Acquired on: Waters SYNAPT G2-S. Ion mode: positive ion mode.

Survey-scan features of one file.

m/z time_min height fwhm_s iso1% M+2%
196.027 10.38 6.1e2 27 - -
294.969 10.38 5.9e2 12 - -
203.065 10.38 5.2e2 8 - -
140.002 10.38 4.9e2 21 - -
457.202 10.38 4.8e2 16 - -
432.926 10.40 7.9e2 11 41 -
298.993 10.40 6.9e2 13 - -
724.341 10.40 6.7e2 17 - -
334.950 10.40 6.3e2 13 - -
810.369 10.40 6.1e2 19 - -
101.008 10.42 1.2e3 29 - -
356.058 10.42 8.2e2 7 - -
120.953 10.42 7.1e2 17 - -
719.003 10.42 6.7e2 4 - -
297.007 10.42 6.0e2 14 - -
206.990 10.42 5.7e2 20 - -
180.975 10.43 1.1e3 12 - -
250.980 10.43 1.0e3 19 - -
445.987 10.43 8.4e2 9 - -
638.300 10.43 7.0e2 31 - -
357.183 10.43 6.6e2 12 - -
574.281 10.43 6.6e2 11 - -
334.960 10.43 6.0e2 11 - -
159.113 10.45 2.2e3 18 - -
760.218 10.45 2.0e3 102 - -
314.977 10.45 1.3e3 12 - -
410.956 10.45 9.7e2 10 - -
350.936 10.45 6.5e2 9 - -
301.150 10.45 6.5e2 11 - -
241.120 10.45 5.3e2 8 - -
666.243 10.47 2.3e3 8 26 -
519.240 10.47 7.4e2 7 - -
259.118 10.47 4.8e2 19 - -
260.197 10.49 1.9e3 11 - -
687.200 10.49 8.2e2 43 - -
598.281 10.49 5.4e2 7 - -
713.334 10.49 5.3e2 14 - -
691.210 10.51 8.0e2 12 - -
127.038 10.51 6.6e2 12 - -
667.229 10.51 6.4e2 12 - -
407.102 10.51 5.6e2 13 31 32
337.173 10.51 5.5e2 7 - -
430.198 10.55 1.8e3 6 44 -
389.132 10.55 1.4e3 11 22 -
499.224 10.58 1.2e3 11 31 -
317.151 10.58 7.6e2 15 - -
268.299 10.58 7.0e2 31 - -
527.156 10.58 6.5e2 12 - -
373.244 10.60 2.7e3 18 - -
145.049 10.62 1.3e3 13 - -
247.184 10.62 9.4e2 8 - -
144.102 10.62 8.1e2 21 - -
678.211 10.62 8.0e2 11 51 -
250.093 10.62 6.8e2 17 - -
307.102 10.62 6.7e2 6 - -
686.200 10.63 2.3e3 24 - -
289.091 10.63 5.0e2 12 - -
617.239 10.65 8.5e2 4 41 -
374.247 10.65 7.8e2 15 - -
244.173 10.67 1.4e3 17 - -
152.628 10.67 9.1e2 17 - -
114.128 10.67 7.9e2 21 - -
298.097 10.67 5.3e2 7 - -
423.190 10.69 8.8e2 9 - -
429.007 10.69 5.1e2 9 - -
199.144 10.72 6.4e2 18 - -
199.180 10.74 6.8e2 16 - -
128.623 10.78 1.9e3 18 - -
303.246 10.78 8.3e2 17 - -
697.177 10.80 5.5e2 5 - -
145.097 10.83 9.1e2 13 - -
834.244 10.85 9.4e2 16 - -
243.074 10.85 8.9e2 14 - -
375.226 10.85 5.1e2 6 - -
279.093 10.87 4.9e2 29 - -
229.154 10.90 8.5e2 11 - -
144.618 10.90 6.6e2 19 - -
179.128 10.94 1.7e3 19 20 -
130.122 10.94 1.1e3 15 - -
726.832 10.95 7.2e2 13 - -
375.223 10.97 1.2e3 7 - -
267.134 10.97 1.1e3 4 - -
158.118 10.97 8.0e2 13 - -
162.112 10.97 5.7e2 7 - -
228.171 10.97 4.9e2 20 - -
803.355 11.02 5.6e2 8 - -
131.090 11.05 5.1e2 12 - -
605.276 11.07 2.4e3 7 55 -
268.300 11.07 7.8e2 26 - -
185.128 11.09 7.7e2 14 27 -
370.252 11.10 6.6e2 10 - -
253.155 11.12 4.9e2 20 - -
242.641 11.14 1.3e3 12 32 -
755.340 11.15 8.0e2 10 88 -
484.275 11.15 6.9e2 12 - -
687.199 11.17 7.5e2 29 48 -
835.242 11.22 4.8e2 8 - -
762.907 11.24 5.3e2 6 115 -
275.027 11.24 4.9e2 7 - -
659.231 11.29 6.0e2 22 - -
208.169 11.29 5.8e2 40 - -
254.102 11.34 1.9e3 86 - -
225.123 11.34 1.0e3 16 - -
298.187 11.34 9.8e2 13 - -
825.882 11.34 8.0e2 5 134 -
681.290 11.34 7.8e2 4 25 -
300.153 11.34 6.9e2 10 - -
459.198 11.34 6.9e2 6 - -
206.044 11.34 6.5e2 10 - -
831.301 11.34 5.6e2 43 - -
413.211 11.35 1.6e3 16 - -
509.172 11.35 5.9e2 10 - -
310.130 11.35 5.9e2 23 - -
275.105 11.35 5.7e2 15 - -
144.102 11.37 2.1e3 4 - -
453.205 11.37 7.8e2 11 24 -
239.113 11.37 7.3e2 17 - -
118.086 11.37 5.4e2 23 - -
380.185 11.37 4.9e2 25 66 -
578.265 11.39 1.4e3 8 50 -
313.138 11.39 8.5e2 25 - -
762.215 11.39 5.2e2 39 55 -
846.306 11.41 2.3e3 13 44 15
829.280 11.41 1.7e3 12 41 -
240.268 11.41 1.7e3 129 - -
487.157 11.41 1.7e3 46 - -
435.196 11.41 9.1e2 8 25 -
811.268 11.41 6.1e2 10 34 -
515.535 11.41 5.7e2 64 - -
649.217 11.42 5.3e2 10 - -
659.228 11.44 8.2e2 37 - -
419.213 11.44 4.9e2 14 - -
573.192 11.46 8.6e2 24 - -
673.227 11.46 5.8e2 5 - -
611.183 11.49 7.1e2 23 - -
762.907 11.51 1.1e3 7 92 -
459.472 11.51 7.3e2 16 - -
138.055 11.51 5.6e2 41 - -
815.325 11.51 4.9e2 27 - -
745.265 11.53 6.0e2 63 68 -
126.055 11.54 1.1e3 107 - -
487.503 11.56 5.1e2 7 - -
252.143 11.59 5.0e2 14 - -
325.159 11.61 2.4e3 10 17 -
163.107 11.61 7.7e2 15 - -
279.092 11.62 4.9e2 101 - -
317.151 11.64 1.7e3 14 19 -
569.208 11.66 4.9e2 29 - -
835.229 11.73 4.8e2 13 - -
628.198 11.76 9.3e2 10 46 -
288.227 11.78 1.9e3 15 17 -
468.075 11.78 1.1e3 4 - -
253.153 11.78 5.2e2 43 - -
667.226 11.81 1.5e3 7 22 -
649.216 11.81 9.2e2 8 - -
325.111 11.81 5.2e2 6 - -
616.258 11.87 6.1e2 7 75 -
255.131 11.89 5.1e2 9 - -
227.110 11.91 6.0e2 39 - -
612.180 11.93 5.0e2 34 - -
832.237 11.96 1.2e3 34 - -
341.001 11.96 6.9e2 12 - -
762.227 12.01 5.0e2 11 - -
793.375 12.06 9.1e2 6 45 -
833.238 12.10 1.2e3 32 - -
643.253 12.13 7.1e2 25 - -
136.061 12.14 1.6e3 71 - -
359.123 12.14 1.2e3 20 - -
810.373 12.14 4.8e2 27 - -
236.149 12.16 1.2e3 86 - -
446.134 12.16 1.0e3 13 26 -
659.228 12.16 6.9e2 28 42 -
801.367 12.16 6.2e2 11 52 -
375.097 12.18 1.7e3 20 - -
402.096 12.18 8.8e2 23 - -
811.267 12.18 7.4e2 10 46 -
649.216 12.18 6.2e2 9 - -
401.119 12.19 2.0e3 75 - -
626.284 12.19 7.7e2 5 32 -
557.217 12.19 7.3e2 20 - -
665.580 12.19 6.8e2 33 54 -
213.072 12.19 5.4e2 7 - -
189.160 12.19 5.0e2 4 - -
809.368 12.19 5.0e2 9 - -
268.103 12.21 1.3e3 16 - -
362.368 12.21 1.0e3 98 - -
275.105 12.23 5.7e2 30 - -
784.900 12.23 4.8e2 5 87 -
217.045 12.25 1.1e3 6 - -
279.062 12.25 8.3e2 8 - -
679.795 12.25 8.0e2 6 89 -
801.871 12.25 7.9e2 5 - -
724.335 12.25 5.0e2 31 46 -
513.107 12.25 4.9e2 9 - -
495.098 12.26 2.1e3 8 24 -
760.218 12.26 1.5e3 32 - -
261.051 12.26 1.3e3 9 - -
283.128 12.26 1.1e3 47 - -
136.931 12.26 1.0e3 28 - -
155.044 12.26 7.0e2 10 - -
494.103 12.26 6.3e2 6 - -
173.055 12.26 6.2e2 8 - -
281.089 12.26 5.8e2 16 - -
433.099 12.26 5.6e2 6 - -
477.087 12.26 4.9e2 6 - -
659.230 12.28 9.1e2 14 - -
655.297 12.28 8.7e2 3 - -
235.055 12.28 8.2e2 10 - -
654.795 12.28 6.7e2 5 - -
226.179 12.28 6.4e2 17 - -
240.231 12.28 5.2e2 30 - -
284.330 12.30 1.2e3 113 - -
729.292 12.30 6.3e2 21 52 -
573.192 12.31 9.7e2 37 31 -
745.264 12.31 7.1e2 21 - -
815.322 12.31 5.1e2 11 - -
386.121 12.33 5.4e2 20 - -
334.337 12.35 1.6e3 88 - -
385.145 12.35 1.5e3 81 - -
471.181 12.37 1.1e3 23 46 -
459.472 12.37 5.8e2 22 - -
638.298 12.48 5.2e2 34 - -
114.215 12.48 5.1e2 7 - -
231.065 12.50 4.9e2 48 - -
117.853 12.51 6.0e2 5 - -
115.226 12.51 5.7e2 9 - -
182.084 12.51 5.7e2 5 - -
114.242 12.51 5.0e2 5 - -
182.306 12.53 1.6e3 7 - -
115.336 12.53 1.5e3 13 - -
115.361 12.53 1.4e3 16 - -
115.231 12.53 1.1e3 12 - -
115.392 12.53 1.0e3 15 - -
182.067 12.53 9.5e2 8 - -
115.467 12.53 9.2e2 19 - -
115.284 12.53 8.8e2 18 - -
182.249 12.53 6.8e2 4 - -
115.518 12.53 6.6e2 5 - -
182.095 12.55 1.4e3 14 - -
182.169 12.55 1.4e3 10 - -
115.425 12.55 1.4e3 10 - -
182.128 12.55 1.3e3 9 - -
115.398 12.55 9.2e2 5 - -
115.237 12.55 7.7e2 10 - -
182.000 12.55 6.2e2 9 - -
115.242 12.57 1.6e3 5 - -
115.386 12.57 1.6e3 8 - -
115.300 12.57 1.5e3 4 - -
115.288 12.57 1.4e3 11 - -
182.202 12.57 1.4e3 10 - -
115.307 12.57 1.3e3 6 - -
182.181 12.57 1.2e3 5 - -
182.220 12.57 1.2e3 9 - -
182.151 12.57 1.1e3 18 - -
182.241 12.57 1.1e3 7 - -
182.584 12.57 1.0e3 9 - -
181.987 12.57 8.0e2 11 - -
182.008 12.57 8.0e2 8 - -
182.367 12.57 7.4e2 6 - -
115.965 12.57 7.3e2 14 - -
116.309 12.57 7.2e2 8 - -
182.265 12.57 7.2e2 8 - -
182.047 12.57 6.4e2 9 - -
115.527 12.57 6.2e2 7 - -
115.342 12.58 1.8e3 6 - -
182.780 12.58 1.6e3 11 - -
115.330 12.58 1.4e3 8 - -
182.089 12.58 1.4e3 8 - -
182.256 12.58 1.4e3 5 - -
115.695 12.58 1.3e3 12 - -
115.311 12.58 1.3e3 11 - -
115.259 12.58 1.3e3 10 - -
115.325 12.58 1.1e3 15 - -
182.592 12.58 1.1e3 14 - -
115.498 12.58 1.0e3 8 - -
115.831 12.58 9.8e2 21 - -
115.200 12.58 9.6e2 8 - -
114.101 12.58 8.8e2 7 - -
115.273 12.58 8.5e2 13 - -
182.014 12.58 8.5e2 5 - -
115.910 12.58 8.5e2 11 - -
182.902 12.58 8.1e2 7 - -
182.324 12.58 7.5e2 5 - -
115.222 12.58 6.4e2 9 - -
182.970 12.58 6.2e2 8 - -
182.291 12.58 5.5e2 6 - -
116.179 12.58 5.3e2 7 - -
115.706 12.60 2.0e3 13 - -
182.719 12.60 1.9e3 9 - -
115.632 12.60 1.8e3 8 - -
115.355 12.60 1.7e3 11 - -
115.263 12.60 1.6e3 10 - -
115.365 12.60 1.6e3 7 - -
182.117 12.60 1.5e3 7 29 -
182.159 12.60 1.5e3 5 - -
115.449 12.60 1.5e3 7 - -
115.269 12.60 1.3e3 10 - -
182.134 12.60 1.3e3 10 - -
116.283 12.60 1.3e3 5 - -
115.409 12.60 1.3e3 12 - -
182.192 12.60 1.3e3 11 - -
115.652 12.60 1.2e3 15 - -
115.316 12.60 1.2e3 14 - -
182.825 12.60 1.2e3 9 - -
182.749 12.60 1.1e3 14 - -
114.197 12.60 1.1e3 10 - -
115.535 12.60 1.1e3 4 - -
115.895 12.60 1.1e3 15 - -
180.352 12.60 1.0e3 9 - -
114.168 12.60 1.0e3 15 - -
115.886 12.60 9.9e2 9 - -
182.299 12.60 9.6e2 11 - -
114.078 12.60 9.4e2 5 - -
115.403 12.60 9.3e2 8 - -
182.924 12.60 9.2e2 7 - -
182.027 12.60 9.1e2 12 - -
115.017 12.60 8.3e2 10 - -
181.969 12.60 7.8e2 6 - -
115.170 12.60 7.5e2 10 - -
116.700 12.60 6.4e2 19 - -
115.086 12.60 6.0e2 11 - -
118.898 12.60 5.9e2 10 - -
116.373 12.60 5.7e2 11 - -
115.177 12.60 5.7e2 25 - -
120.657 12.60 5.4e2 9 - -
182.434 12.60 5.3e2 8 - -
116.044 12.60 5.3e2 8 - -
186.042 12.60 5.2e2 11 - -
115.715 12.62 2.2e3 7 - -
115.766 12.62 2.1e3 6 - -
115.739 12.62 2.0e3 9 - -
115.684 12.62 1.8e3 10 - -
115.699 12.62 1.7e3 7 - -
115.784 12.62 1.7e3 12 - -
182.786 12.62 1.6e3 6 - -
182.801 12.62 1.6e3 9 - -
182.821 12.62 1.6e3 9 - -
182.615 12.62 1.5e3 5 - -
180.503 12.62 1.5e3 8 - -
182.745 12.62 1.5e3 14 - -
115.674 12.62 1.4e3 10 - -
182.842 12.62 1.4e3 9 - -
182.863 12.62 1.4e3 11 - -
115.281 12.62 1.4e3 7 - -
115.847 12.62 1.4e3 13 - -
115.379 12.62 1.3e3 11 - -
115.644 12.62 1.3e3 13 - -
182.233 12.62 1.3e3 9 - -
115.795 12.62 1.2e3 8 - -
115.862 12.62 1.2e3 13 - -
115.868 12.62 1.2e3 6 - -
180.451 12.62 1.2e3 16 - -
115.751 12.62 1.1e3 7 - -
182.628 12.62 1.1e3 11 - -
115.207 12.62 1.0e3 10 - -
182.556 12.62 1.0e3 5 - -
115.877 12.62 9.8e2 9 - -
115.618 12.62 9.7e2 11 - -
115.664 12.62 9.6e2 15 - -
115.931 12.62 9.4e2 7 - -
182.605 12.62 8.8e2 16 - -
115.916 12.62 8.7e2 9 - -
182.502 12.62 8.1e2 8 - -
113.976 12.62 7.6e2 23 - -
115.547 12.62 7.6e2 10 - -
115.437 12.62 7.0e2 15 - -
115.479 12.62 6.9e2 7 - -
182.034 12.62 6.7e2 10 - -
115.069 12.62 5.8e2 9 - -
116.800 12.62 5.8e2 11 - -
115.192 12.62 5.6e2 10 - -
118.278 12.62 5.5e2 15 - -
182.571 12.63 1.6e3 12 - -
182.649 12.63 1.5e3 7 - -
182.731 12.63 1.5e3 8 - -
113.953 12.63 1.4e3 7 - -
114.130 12.63 1.4e3 7 - -
182.710 12.63 1.4e3 18 - -
114.111 12.63 1.3e3 13 - -
182.694 12.63 1.3e3 10 - -
114.091 12.63 1.3e3 17 - -
115.657 12.63 1.2e3 9 - -
180.371 12.63 1.2e3 10 - -
115.790 12.63 1.2e3 17 - -
182.581 12.63 1.1e3 8 - -
115.669 12.63 1.1e3 13 - -
115.937 12.63 1.1e3 11 - -
180.571 12.63 1.1e3 9 - -
114.136 12.63 1.1e3 27 - -
182.635 12.63 9.9e2 10 - -
114.153 12.63 9.6e2 9 - -
180.602 12.63 9.3e2 12 - -
113.995 12.63 9.2e2 9 - -
115.567 12.63 9.0e2 12 - -
180.474 12.63 8.3e2 17 - -
116.694 12.63 7.7e2 7 - -
115.160 12.63 7.4e2 22 - -
182.767 12.63 7.3e2 12 - -
182.887 12.63 7.3e2 9 - -
114.235 12.63 6.7e2 10 - -
